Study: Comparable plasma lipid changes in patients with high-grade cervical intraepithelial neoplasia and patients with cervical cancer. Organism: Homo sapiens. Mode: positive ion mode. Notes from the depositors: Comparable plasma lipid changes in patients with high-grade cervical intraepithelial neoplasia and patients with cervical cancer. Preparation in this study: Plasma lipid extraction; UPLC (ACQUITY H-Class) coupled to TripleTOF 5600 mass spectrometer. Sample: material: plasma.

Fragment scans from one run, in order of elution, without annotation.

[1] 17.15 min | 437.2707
	(139.998 98)
	(181.028 196)
	(377.131 196)
	(377.197 196)
	(379.208 196)
	(437.268 1000)
	(437.277 500)

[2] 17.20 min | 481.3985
	(481.247 263)
	(481.256 474)
	(481.265 211)
	(481.383 366)
	(481.396 1000)
	(481.402 686)
	(481.408 577)
	(481.417 366)
	(481.423 314)
	(481.433 211)

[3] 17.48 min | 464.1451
	(74.097 283)
	(429.081 337)
	(431.094 337)
	(447.105 609)
	(447.111 1000)
	(447.123 837)
	(447.129 663)
	(447.138 391)
	(464.144 946)
	(464.150 891)

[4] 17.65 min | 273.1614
	(59.065 85)
	(85.104 85)
	(214.996 132)
	(215.002 260)
	(215.133 85)
	(215.160 85)
	(273.162 1000)

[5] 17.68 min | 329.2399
	(98.991 233)
	(174.990 384)
	(174.994 616)
	(176.988 233)
	(250.996 308)
	(252.992 459)
	(252.997 308)
	(253.001 384)
	(329.239 1000)

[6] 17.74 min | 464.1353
	(431.086 439)
	(447.097 317)
	(447.103 805)
	(447.109 500)
	(447.118 1000)
	(447.127 622)
	(464.133 866)
	(464.139 622)

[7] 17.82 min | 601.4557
	(601.419 243)
	(601.433 570)
	(601.440 570)
	(601.447 953)
	(601.458 1000)
	(601.464 720)
	(601.478 617)
	(601.485 383)
	(601.527 243)
	(601.929 243)

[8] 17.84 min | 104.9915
	(62.060 34)
	(62.982 34)
	(62.986 34)
	(77.038 34)
	(104.991 1000)
	(104.994 576)

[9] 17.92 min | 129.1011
	(57.074 196)
	(84.081 304)
	(84.967 304)
	(87.054 598)
	(87.058 804)
	(111.115 206)
	(129.099 804)
	(129.102 1000)

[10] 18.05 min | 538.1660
	(149.078 41)
	(281.048 126)
	(283.043 126)
	(505.104 126)
	(521.112 81)
	(538.163 833)
	(538.173 1000)

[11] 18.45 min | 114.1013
	(58.068 244)
	(68.054 244)
	(69.008 244)
	(69.035 244)
	(69.071 244)
	(69.073 244)
	(71.052 244)
	(72.049 488)
	(114.098 1000)
	(114.099 756)

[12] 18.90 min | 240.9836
	(180.976 588)
	(180.982 500)
	(240.980 1000)

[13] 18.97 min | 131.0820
	(58.079 500)
	(60.046 500)
	(74.094 500)
	(75.096 500)
	(75.101 500)
	(88.113 500)
	(89.063 500)
	(89.096 500)
	(89.119 500)
	(131.081 1000)

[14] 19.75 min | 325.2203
	(59.067 109)
	(88.113 109)
	(262.876 109)
	(280.167 218)
	(283.176 109)
	(325.216 709)
	(325.223 1000)

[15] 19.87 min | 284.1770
	(88.115 259)
	(149.059 259)
	(183.149 259)
	(198.901 259)
	(199.186 259)
	(239.146 1000)
	(239.154 740)
	(242.188 259)
	(284.176 740)
